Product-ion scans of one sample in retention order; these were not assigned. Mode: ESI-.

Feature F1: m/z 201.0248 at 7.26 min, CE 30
mzs: [59.0128,157.0347,201.0248]
intensities: [100,12,29]

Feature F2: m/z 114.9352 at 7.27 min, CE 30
mzs: [59.0127,71.0491,114.9352]
intensities: [1,1,100]

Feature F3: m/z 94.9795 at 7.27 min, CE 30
mzs: [76.9689,79.9563,94.9796]
intensities: [100,3,54]

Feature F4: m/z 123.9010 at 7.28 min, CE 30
mzs: [123.9010,123.9880,123.9936,124.0392]
intensities: [100,1,1,1]

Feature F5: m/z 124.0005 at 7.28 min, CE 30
mzs: [79.9562,94.9798]
intensities: [86,100]

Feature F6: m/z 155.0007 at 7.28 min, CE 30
mzs: [58.9834,59.0128]
intensities: [2,100]

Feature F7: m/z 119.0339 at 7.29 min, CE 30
mzs: [58.0575,61.9872,79.9562,85.8848,93.0336,94.0289]
intensities: [41,97,100,41,58,68]

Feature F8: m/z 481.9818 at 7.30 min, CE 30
mzs: [59.0127,61.9873,141.0160,191.9833,219.9773,227.2575,235.9733,279.2324]
intensities: [30,5,37,7,5,2,100,2]

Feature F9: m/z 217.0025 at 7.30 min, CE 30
mzs: [59.0128,173.0125,174.9917,217.0026]
intensities: [100,3,42,36]

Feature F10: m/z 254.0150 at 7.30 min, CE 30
mzs: [61.9873]
intensities: [100]

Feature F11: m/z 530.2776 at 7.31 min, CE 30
mzs: [61.9873,93.9191,175.0217,202.0260,229.8174,246.9317,431.0707,449.3556,504.7250,530.2789]
intensities: [5,6,5,6,6,5,5,5,6,100]

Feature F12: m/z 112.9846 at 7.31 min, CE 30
mzs: [68.9947,112.9842]
intensities: [100,8]

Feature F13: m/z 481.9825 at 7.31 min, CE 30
mzs: [59.0128,141.0160,217.0030,234.9755,283.2644,284.2675,288.2042]
intensities: [47,41,26,91,53,100,11]

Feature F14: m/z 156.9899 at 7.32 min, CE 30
mzs: [59.0127,112.9215]
intensities: [100,3]

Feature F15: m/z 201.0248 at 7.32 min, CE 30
mzs: [59.0127,157.0348,201.0249]
intensities: [100,13,30]

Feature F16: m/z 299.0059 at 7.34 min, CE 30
mzs: [59.0127,174.9916,217.0024]
intensities: [21,14,100]

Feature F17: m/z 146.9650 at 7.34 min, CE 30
mzs: [56.9869,59.0559,61.9872]
intensities: [3,3,100]

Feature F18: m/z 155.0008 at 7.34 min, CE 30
mzs: [59.0127]
intensities: [100]

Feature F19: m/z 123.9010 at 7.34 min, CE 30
mzs: [79.9562,94.9797,106.9796,123.9010]
intensities: [1,2,1,100]

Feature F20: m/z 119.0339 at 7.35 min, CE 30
mzs: [58.9992,61.9872,64.0585,79.9562,94.0289,109.0520]
intensities: [41,55,41,100,53,38]

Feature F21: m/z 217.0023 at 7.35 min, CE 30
mzs: [59.0127,173.0125,174.9917,217.0026]
intensities: [100,3,44,39]

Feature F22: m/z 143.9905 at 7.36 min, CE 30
mzs: [61.9872,64.0773,74.0236,100.0757,101.1380,113.0117,125.9903]
intensities: [34,4,100,15,5,4,5]

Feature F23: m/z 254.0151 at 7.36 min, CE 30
mzs: [61.9872]
intensities: [100]

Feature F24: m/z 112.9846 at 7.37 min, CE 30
mzs: [68.9946,112.9839]
intensities: [100,6]

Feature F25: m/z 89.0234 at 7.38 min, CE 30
mzs: [54.9384,62.0025,71.0127,87.0077,89.0233]
intensities: [1,1,3,2,100]

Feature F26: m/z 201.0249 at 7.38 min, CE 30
mzs: [59.0127,157.0348,201.0249]
intensities: [100,12,33]

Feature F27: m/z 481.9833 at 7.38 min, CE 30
mzs: [59.0127,61.9873,141.0160,221.1057,235.9732,277.8381,279.2323,283.2650,284.2675,475.4676]
intensities: [39,8,42,6,100,6,37,6,7,6]

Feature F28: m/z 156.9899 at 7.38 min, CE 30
mzs: [59.0127,112.9215]
intensities: [100,3]

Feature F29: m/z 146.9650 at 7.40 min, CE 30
mzs: [51.6972,57.9745,60.6242,60.6827,61.9872,71.7222,79.3814,96.7856,103.2645,110.7837]
intensities: [3,3,3,2,100,3,3,3,2,3]

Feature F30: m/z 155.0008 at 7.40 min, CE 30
mzs: [59.0127]
intensities: [100]

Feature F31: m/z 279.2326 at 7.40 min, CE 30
mzs: [279.2327]
intensities: [100]

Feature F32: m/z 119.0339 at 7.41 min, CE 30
mzs: [53.0832,62.1947,85.6341,107.3707,107.8122,112.2913,112.2962,113.9416]
intensities: [91,100,79,92,92,78,87,92]

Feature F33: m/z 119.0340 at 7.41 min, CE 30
mzs: [52.5793,55.5634,61.9873,64.1290,72.6595,79.9563,80.2416,88.4915,93.0279,107.2798]
intensities: [36,31,55,34,35,100,36,36,38,37]

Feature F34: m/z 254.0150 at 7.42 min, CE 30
mzs: [61.9872]
intensities: [100]

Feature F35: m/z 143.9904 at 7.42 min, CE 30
mzs: [61.9872,74.0236,100.0757,125.9904]
intensities: [20,100,8,3]

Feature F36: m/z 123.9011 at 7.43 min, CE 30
mzs: [79.9563,94.9798,106.9798,123.9011]
intensities: [2,4,1,100]

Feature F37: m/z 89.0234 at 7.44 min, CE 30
mzs: [71.0128,87.0075,89.0234]
intensities: [2,1,100]

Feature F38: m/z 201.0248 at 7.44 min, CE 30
mzs: [59.0127,157.0347,201.0249]
intensities: [100,13,31]

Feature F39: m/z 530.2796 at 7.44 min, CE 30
mzs: [64.9243,159.0185,193.1540,236.2888,264.1835,403.8686,487.6664,530.2801]
intensities: [7,8,8,9,9,9,9,100]

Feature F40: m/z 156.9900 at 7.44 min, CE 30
mzs: [59.0127,112.9214]
intensities: [100,3]

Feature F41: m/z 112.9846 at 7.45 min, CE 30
mzs: [68.9947,112.9839]
intensities: [100,7]

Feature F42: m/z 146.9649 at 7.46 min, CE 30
mzs: [57.9745,61.9872,64.9846,84.8968,100.8520,108.9806,121.1120]
intensities: [5,100,2,3,3,2,3]

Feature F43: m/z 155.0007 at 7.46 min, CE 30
mzs: [59.0127]
intensities: [100]

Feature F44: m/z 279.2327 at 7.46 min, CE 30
mzs: [278.9313,279.2326]
intensities: [1,100]

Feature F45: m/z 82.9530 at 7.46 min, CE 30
mzs: [66.9581,82.9531]
intensities: [4,100]

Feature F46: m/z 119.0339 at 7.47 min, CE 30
mzs: [61.9872,71.8958,79.9562,96.0311]
intensities: [50,27,100,28]

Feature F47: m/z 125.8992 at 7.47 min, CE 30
mzs: [125.8074,125.8989,125.9881,125.9939]
intensities: [2,100,1,2]

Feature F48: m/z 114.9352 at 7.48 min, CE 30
mzs: [59.0128,71.0492,114.9353]
intensities: [1,1,100]

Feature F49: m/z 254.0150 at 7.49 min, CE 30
mzs: [61.9557,61.9873]
intensities: [2,100]

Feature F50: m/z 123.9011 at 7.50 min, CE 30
mzs: [123.9011]
intensities: [100]

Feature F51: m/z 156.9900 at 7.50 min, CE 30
mzs: [59.0127,112.9214]
intensities: [100,3]

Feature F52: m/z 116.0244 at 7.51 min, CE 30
mzs: [65.0134,89.0134,116.0243]
intensities: [2,16,100]

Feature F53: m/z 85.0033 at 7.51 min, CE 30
mzs: [57.9923,68.9552,85.0033]
intensities: [6,15,100]

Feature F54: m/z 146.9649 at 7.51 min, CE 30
mzs: [57.9746,61.9872,146.9651]
intensities: [4,100,3]

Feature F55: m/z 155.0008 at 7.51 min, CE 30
mzs: [58.9834,59.0127]
intensities: [2,100]

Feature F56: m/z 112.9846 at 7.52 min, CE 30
mzs: [68.9947,112.9840]
intensities: [100,7]

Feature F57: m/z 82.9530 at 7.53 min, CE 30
mzs: [66.9582,82.9531]
intensities: [3,100]

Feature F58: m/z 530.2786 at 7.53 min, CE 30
mzs: [50.9936,71.9308,85.8803,185.8582,202.8397,267.1260,341.3283,357.6742,530.2793]
intensities: [2,2,2,2,2,2,2,2,100]

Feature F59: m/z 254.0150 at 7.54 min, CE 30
mzs: [61.9873]
intensities: [100]

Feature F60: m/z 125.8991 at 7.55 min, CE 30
mzs: [125.8074,125.8989]
intensities: [1,100]

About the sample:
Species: Mus musculus
Acquired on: Thermo Q Exactive HF-X Orbitrap
Preparation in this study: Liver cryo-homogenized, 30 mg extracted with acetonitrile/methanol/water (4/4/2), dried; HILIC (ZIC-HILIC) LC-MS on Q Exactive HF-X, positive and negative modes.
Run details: treatment: fasting 18 h; extract: acetonitrile/methanol/water 4/4/2; material: Liver; genotype: hepatic Pptc7 knockout; method: HILIC negative mode
Study: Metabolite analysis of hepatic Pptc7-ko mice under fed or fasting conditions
